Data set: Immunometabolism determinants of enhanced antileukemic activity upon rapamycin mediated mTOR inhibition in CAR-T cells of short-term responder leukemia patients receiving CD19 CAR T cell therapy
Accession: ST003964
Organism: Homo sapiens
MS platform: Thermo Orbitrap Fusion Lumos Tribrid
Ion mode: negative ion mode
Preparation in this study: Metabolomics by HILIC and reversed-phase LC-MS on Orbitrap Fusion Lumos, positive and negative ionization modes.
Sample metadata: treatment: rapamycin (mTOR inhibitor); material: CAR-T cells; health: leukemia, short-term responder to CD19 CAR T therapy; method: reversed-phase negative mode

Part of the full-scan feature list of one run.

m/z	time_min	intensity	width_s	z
482.9897	15.27	1.9e5	8	-
655.4221	15.28	2.4e5	2	-
275.0124	15.28	2.0e5	10	-
333.1556	15.29	1.6e5	3	-
113.9889	15.30	1.6e5	16	-
523.0400	15.30	2.0e5	11	-
427.0402	15.30	1.7e5	7	-
224.9981	15.31	2.2e5	11	-
528.9928	15.31	2.0e5	8	-
262.9760	15.32	3.8e5	41	-
409.3327	15.33	5.3e5	6	-
411.3483	15.33	2.5e5	6	-
345.1555	15.33	2.4e5	11	-
581.0054	15.33	2.1e5	32	-
185.0030	15.33	1.8e5	9	-
697.0471	15.34	2.9e5	45	-
559.0023	15.35	2.0e5	6	-
287.0323	15.35	1.8e5	6	-
208.9843	15.35	1.8e5	17	-
515.0336	15.35	1.8e5	5	-
729.0193	15.35	1.8e5	5	-
397.3325	15.36	3.4e5	11	-
317.1608	15.36	2.1e5	7	-
495.0458	15.36	2.0e5	6	-
297.0169	15.36	2.0e5	6	-
560.9985	15.37	1.9e5	4	-
613.0123	15.38	2.1e5	7	-
575.0346	15.40	2.5e5	12	-
313.0787	15.40	2.4e5	4	-
757.0482	15.40	2.1e5	4	-
239.0597	15.41	4.8e5	8	-
579.0083	15.41	2.0e5	11	-
275.0126	15.41	1.8e5	6	-
423.0276	15.41	1.7e5	7	-
182.9849	15.42	2.7e5	18	-
597.0558	15.42	2.1e5	8	-
297.0473	15.42	2.0e5	3	-
877.2155	15.44	2.2e5	8	-
878.2162	15.44	2.1e5	4	-
575.0534	15.44	2.0e5	5	-
591.0482	15.45	2.3e5	8	-
185.0030	15.45	2.3e5	6	-
216.8537	15.45	2.1e5	5	-
426.9836	15.45	2.0e5	10	-
327.0252	15.45	1.9e5	6	-
369.1932	15.46	2.9e5	56	-
625.0498	15.46	1.9e5	10	-
165.0409	15.46	2.2e5	7	-
559.0022	15.46	2.1e5	4	-
329.1607	15.46	1.8e5	3	-
605.0050	15.47	2.4e5	13	-
679.0572	15.47	1.9e5	8	-
297.0169	15.47	1.8e5	7	-
132.9915	15.50	2.5e5	81	-
257.1031	15.50	2.0e5	7	-
467.3744	15.51	3.8e5	13	-
388.9863	15.51	2.4e5	26	-
381.0355	15.51	2.3e5	8	-
575.0346	15.51	1.7e5	5	-
145.0506	15.52	3.0e5	139	-
521.0436	15.52	2.8e5	14	-
573.0372	15.52	2.7e5	6	-
647.0512	15.52	2.5e5	42	-
545.0431	15.52	2.3e5	14	-
146.9225	15.52	1.9e5	5	-
224.9978	15.53	2.3e5	12	-
271.2279	15.53	2.2e5	7	-
603.0086	15.53	2.0e5	3	-
130.9290	15.53	1.8e5	8	-
369.3009	15.57	2.4e5	4	-
470.9892	15.57	2.1e5	11	-
183.9919	15.58	4.8e5	146	-
171.0074	15.58	2.5e5	57	-
275.0125	15.58	1.9e5	9	-
729.0182	15.59	2.6e5	9	-
245.1030	15.61	3.7e5	116	-
326.1878	15.61	2.6e5	56	-
349.0292	15.61	2.1e5	12	-
315.0266	15.61	1.9e5	4	-
507.4780	15.62	6.6e5	10	1
166.9935	15.62	3.2e5	153	-
591.0091	15.62	2.7e5	20	-
675.0459	15.62	2.5e5	5	-
309.0161	15.62	2.1e5	14	-
185.0030	15.62	2.1e5	6	-
494.9902	15.63	1.9e5	5	-
465.4314	15.64	7.3e5	9	1
715.0375	15.64	3.4e5	93	-
743.0323	15.64	2.6e5	12	-
613.0121	15.64	2.5e5	8	-
525.0557	15.64	2.3e5	29	-
625.0498	15.65	2.8e5	7	-
404.9808	15.65	2.1e5	6	-
114.9341	15.66	6.7e5	188	-
159.0663	15.66	6.4e5	153	-
259.1186	15.66	3.1e5	132	-
165.0194	15.66	2.1e5	10	-
459.0468	15.66	2.0e5	6	-
509.0436	15.67	3.4e5	108	-
171.0663	15.67	2.8e5	79	-
136.8917	15.68	3.9e5	8	-
118.9269	15.68	3.9e5	60	-
157.0507	15.68	3.8e5	150	-
131.0350	15.68	3.7e5	138	-
143.0714	15.68	3.5e5	126	-
439.3795	15.68	3.3e5	6	-
134.8653	15.68	2.5e5	38	-
603.0088	15.68	2.2e5	8	-
215.0924	15.69	3.9e5	176	-
581.0443	15.69	2.6e5	8	-
553.0315	15.69	2.4e5	17	-
613.0311	15.69	2.2e5	3	-
130.9290	15.69	2.2e5	16	-
117.9191	15.69	2.1e5	7	-
455.3745	15.70	4.8e5	7	-
132.8679	15.70	4.2e5	50	-
605.0260	15.70	2.3e5	13	-
775.0378	15.70	2.1e5	6	-
378.9833	15.70	2.0e5	6	-
173.0819	15.71	2.5e5	67	-
621.0382	15.71	1.8e5	4	-
725.0415	15.72	2.9e5	40	-
309.0162	15.72	2.5e5	14	-
402.9843	15.72	2.4e5	19	-
541.0504	15.72	2.2e5	13	-
182.9849	15.72	2.7e5	25	-
423.0275	15.72	2.5e5	7	-
437.3640	15.73	2.7e5	7	-
224.9978	15.74	2.4e5	10	-
299.2593	15.75	3.2e5	3	-
165.0409	15.75	2.2e5	3	-
313.0787	15.76	3.2e5	4	-
503.0341	15.76	2.3e5	14	-
223.0199	15.77	4.2e5	67	-
185.0030	15.77	2.4e5	9	-
545.0432	15.77	2.3e5	14	-
623.0155	15.77	2.1e5	5	-
327.0250	15.77	2.0e5	7	-
460.9871	15.77	1.9e5	5	-
327.0067	15.79	4.9e5	101	-
425.3641	15.79	4.2e5	5	-
733.0295	15.79	3.0e5	8	-
494.9902	15.79	1.9e5	5	-
253.0104	15.80	3.4e5	67	-
265.0103	15.80	3.1e5	113	-
579.0082	15.80	2.2e5	4	-
537.0381	15.80	1.9e5	7	-
427.0400	15.81	2.2e5	4	-
246.9818	15.81	1.8e5	3	-
300.9389	15.82	3.4e5	18	-
575.0346	15.82	2.5e5	7	-
747.0445	15.82	2.3e5	9	-
426.9837	15.82	2.2e5	13	-
208.9844	15.83	2.3e5	14	-
589.0122	15.83	2.1e5	6	-
571.0408	15.84	2.7e5	45	-
132.9914	15.85	2.3e5	20	-
154.9926	15.87	2.9e5	101	-
201.0769	15.87	2.5e5	94	-
193.0091	15.87	1.8e5	7	-
165.0409	15.88	2.3e5	6	-
188.9979	15.89	4.3e5	117	-
647.0148	15.89	3.9e5	98	-
579.5359	15.90	3.3e5	12	-
273.1342	15.90	3.2e5	203	-
665.0418	15.90	3.2e5	96	-
197.0031	15.90	3.1e5	120	-
375.0262	15.90	2.7e5	80	-
224.9981	15.90	2.5e5	6	-
553.0314	15.90	2.3e5	8	-
341.0225	15.90	2.1e5	10	-
212.9977	15.91	3.1e5	100	-
287.0323	15.91	2.2e5	6	-
693.0361	15.92	3.5e5	73	-
615.0457	15.92	3.4e5	113	-
575.0532	15.92	2.8e5	9	-
525.0371	15.92	2.5e5	41	-
275.0124	15.92	2.5e5	16	-
392.0047	15.92	2.1e5	9	-
283.0192	15.92	1.8e5	5	-
257.0044	15.93	3.2e5	117	-
613.0123	15.93	2.4e5	6	-
827.5631	15.93	2.0e5	5	-
597.0554	15.94	2.6e5	24	-
601.0302	15.95	5.1e5	118	-
583.0395	15.96	5.4e5	124	-
305.0230	15.96	5.4e5	100	-
250.9948	15.96	4.2e5	104	-
451.3797	15.96	3.9e5	5	-
311.0133	15.96	3.7e5	124	-
643.0403	15.96	3.7e5	74	-
599.0150	15.96	3.3e5	11	-
607.0219	15.96	3.1e5	43	-
406.0204	15.96	2.9e5	22	-
266.1512	15.96	2.7e5	99	-
531.0469	15.96	2.5e5	9	-
761.0240	15.96	2.4e5	5	-
460.9870	15.96	2.1e5	8	-
320.9799	15.96	2.0e5	4	-
185.0031	15.96	2.0e5	4	-
133.9236	15.98	6.0e5	52	-
127.0012	15.98	4.0e5	76	-
159.0074	15.98	3.4e5	71	-
130.9290	15.98	2.7e5	11	-
142.9290	15.98	5.2e5	55	-
113.9262	15.98	5.0e5	56	-
146.9219	15.98	3.5e5	30	-
102.9320	15.98	3.2e5	49	-
331.0202	15.98	2.9e5	114	-
427.0402	15.98	2.6e5	15	-
697.0470	15.98	2.4e5	3	-
191.0136	15.99	3.3e5	74	-
355.1582	15.99	3.2e5	3	-
136.8917	15.99	3.0e5	9	-
128.9285	15.99	2.8e5	49	-
117.9190	15.99	2.5e5	17	-
581.0443	15.99	2.4e5	5	-
595.0019	15.99	2.0e5	7	-
587.0359	16.00	2.6e5	21	-
525.0373	16.00	2.5e5	14	-
657.0189	16.00	2.4e5	6	-
633.0360	16.01	3.9e5	108	-
743.0329	16.01	3.0e5	35	-
306.9825	16.01	2.8e5	99	-
553.0317	16.01	2.7e5	8	-
591.0091	16.01	2.6e5	7	-
504.9927	16.01	2.5e5	10	-
455.0343	16.01	2.2e5	6	-
165.0194	16.01	2.1e5	4	-
317.0231	16.02	2.6e5	59	-
407.0334	16.03	2.2e5	11	-
277.0098	16.05	2.9e5	74	-
605.0264	16.05	2.9e5	27	-
575.0349	16.05	2.6e5	11	-
536.9992	16.05	2.4e5	7	-
116.9957	16.05	2.3e5	13	-
226.9947	16.06	6.6e5	96	-
533.0423	16.06	5.4e5	205	-
565.0487	16.06	4.3e5	195	-
711.0267	16.06	4.1e5	79	-
609.0385	16.06	3.0e5	52	-
465.0547	16.06	2.8e5	67	-
200.9980	16.06	2.8e5	89	-
639.0286	16.06	2.8e5	16	-
521.0437	16.06	2.4e5	30	-
327.0251	16.06	2.4e5	11	-
224.9969	16.06	2.4e5	17	-
423.0271	16.06	2.3e5	24	-
625.0500	16.06	2.2e5	3	-
591.0279	16.07	3.5e5	26	-
683.0322	16.07	3.3e5	115	-
589.0121	16.07	2.4e5	9	-
171.0073	16.07	2.3e5	10	-
390.9841	16.07	2.1e5	5	-
255.0261	16.08	3.4e5	68	-
593.0059	16.08	3.0e5	44	-
541.0505	16.08	2.6e5	14	-
571.0410	16.08	2.5e5	20	-
243.0061	16.08	2.5e5	30	-
185.0030	16.08	2.4e5	14	-
746.5133	16.08	2.4e5	14	-
725.0415	16.09	2.7e5	26	-
319.0387	16.09	2.2e5	10	-
645.0194	16.09	2.1e5	7	-
176.9980	16.10	5.9e5	95	-
152.9969	16.10	4.8e5	114	-
205.0093	16.10	4.2e5	118	-
523.0401	16.10	2.7e5	25	-
597.0554	16.10	2.3e5	5	-
537.0382	16.10	2.3e5	13	-
525.0557	16.10	2.2e5	7	-
651.0266	16.11	4.6e5	86	-
186.9988	16.11	3.9e5	99	-
229.0094	16.11	3.2e5	109	-
233.0042	16.11	3.0e5	54	-
573.0376	16.11	2.9e5	9	-
733.0291	16.11	2.6e5	8	-
591.0485	16.11	2.4e5	6	-
309.0165	16.11	2.2e5	11	-
285.0165	16.11	2.7e5	82	-
661.0304	16.12	4.0e5	68	-
341.0220	16.12	2.5e5	3	-
218.9884	16.13	4.1e5	98	-
164.9969	16.13	2.8e5	62	-
395.0332	16.13	2.4e5	89	-
221.0041	16.14	3.4e5	106	-
595.0016	16.14	2.6e5	7	-
307.0189	16.15	3.1e5	109	-
761.0227	16.15	2.9e5	11	-
209.0041	16.17	7.2e5	93	-
493.0494	16.17	2.8e5	110	-
697.0480	16.17	2.5e5	6	-
450.9843	16.17	1.9e5	9	-
553.0317	16.17	1.9e5	7	-
611.0340	16.18	4.3e5	62	-
245.0034	16.18	3.7e5	98	-
764.5230	16.18	3.5e5	65	-
474.9834	16.19	2.5e5	13	-
665.0057	16.19	2.4e5	7	-
180.9895	16.19	2.4e5	12	-
591.0484	16.19	2.3e5	6	-
515.0335	16.19	2.0e5	8	-
757.0476	16.19	2.0e5	8	-
297.0168	16.20	2.3e5	7	-
504.9927	16.20	2.2e5	9	-
132.9914	16.20	2.1e5	9	-
146.9218	16.22	2.0e5	4	-
697.0118	16.28	2.6e5	20	-
359.9983	16.28	2.2e5	4	-
530.9895	16.28	2.0e5	7	-
645.0197	16.30	2.9e5	12	-
747.0436	16.30	2.3e5	3	-
466.0211	16.30	1.9e5	4	-
254.9865	16.31	6.7e5	103	-
709.0346	16.33	2.3e5	3	-
574.9956	16.33	1.9e5	3	-
591.5724	16.34	2.8e5	11	-
309.1742	16.35	4.5e5	19	-
625.0121	16.35	2.9e5	18	-
245.1030	16.35	2.4e5	10	-
593.0254	16.35	2.4e5	9	-
623.0165	16.35	2.1e5	9	-
655.1592	16.36	4.1e5	3	-
595.0016	16.36	2.0e5	6	-
537.0381	16.36	1.8e5	5	-
313.0786	16.37	5.3e5	4	-
165.0409	16.37	4.4e5	6	-
775.0381	16.37	2.2e5	9	-
149.0096	16.37	2.2e5	4	-
525.0371	16.40	2.9e5	9	-
406.0203	16.40	2.5e5	10	-
474.9834	16.40	2.4e5	9	-
667.0220	16.40	2.2e5	12	-
238.0721	16.43	3.9e5	8	-
562.9953	16.43	2.8e5	3	-
599.0150	16.43	2.8e5	12	-
593.0252	16.44	3.0e5	5	-
423.0265	16.44	2.4e5	2	-
334.9771	16.45	2.3e5	10	-
317.0231	16.46	1.8e5	3	-
366.9834	16.47	4.2e5	94	-
128.9968	16.47	3.4e5	113	-
497.4210	16.47	2.9e5	8	-
285.0164	16.47	2.5e5	16	-
571.0409	16.47	2.4e5	3	-
525.0553	16.47	2.1e5	5	-
631.0030	16.47	2.1e5	5	-
595.0016	16.47	2.1e5	3	-
171.0074	16.47	1.9e5	7	-
665.0050	16.47	2.1e5	4	-
270.9813	16.48	3.8e5	94	-
208.9843	16.48	2.6e5	35	-
531.0466	16.48	2.4e5	6	-
314.9882	16.49	5.6e5	95	-
255.0261	16.49	2.3e5	7	-
258.9812	16.50	4.7e5	46	-
492.9931	16.50	3.4e5	88	-
557.0055	16.50	3.3e5	88	-
298.9939	16.51	6.5e5	89	-
316.9859	16.51	4.5e5	82	-
449.0430	16.51	3.9e5	29	-
233.0042	16.51	2.5e5	33	-
521.0438	16.52	2.1e5	5	-
527.0343	16.53	5.6e5	99	-
444.9937	16.53	4.9e5	57	-
607.0219	16.53	4.4e5	43	-
528.9930	16.53	3.8e5	34	-
533.0244	16.53	3.3e5	57	-
677.0262	16.53	3.0e5	10	-
589.0123	16.53	2.9e5	27	-
286.9761	16.54	6.7e5	13	-
338.9885	16.54	6.6e5	104	-
519.0085	16.54	4.8e5	57	-
615.0083	16.54	3.9e5	95	-
559.0409	16.54	3.9e5	97	-
775.0373	16.54	2.5e5	6	-
170.9875	16.55	6.3e5	113	-
512.9988	16.55	5.5e5	88	-
192.9894	16.55	4.0e5	64	-
551.0152	16.55	3.9e5	76	-
643.0403	16.55	3.1e5	7	-
180.9894	16.55	2.8e5	21	-
659.0354	16.55	2.8e5	8	-
665.0050	16.55	2.5e5	5	-
456.0172	16.55	2.4e5	20	-
146.9875	16.56	4.4e5	113	-
555.0285	16.56	3.6e5	34	-
635.0153	16.56	3.2e5	25	-
484.9868	16.56	3.1e5	58	-
452.9808	16.56	2.1e5	3	-
359.0131	16.57	5.1e5	91	-
637.0111	16.57	3.7e5	83	-
645.0188	16.57	3.7e5	21	-
164.9969	16.57	2.4e5	19	-
290.9877	16.59	5.8e5	87	-
282.9812	16.59	4.0e5	71	-
729.0176	16.59	3.4e5	53	-
424.0111	16.59	3.4e5	49	-
467.4103	16.59	3.0e5	3	-
536.9993	16.59	3.0e5	36	-
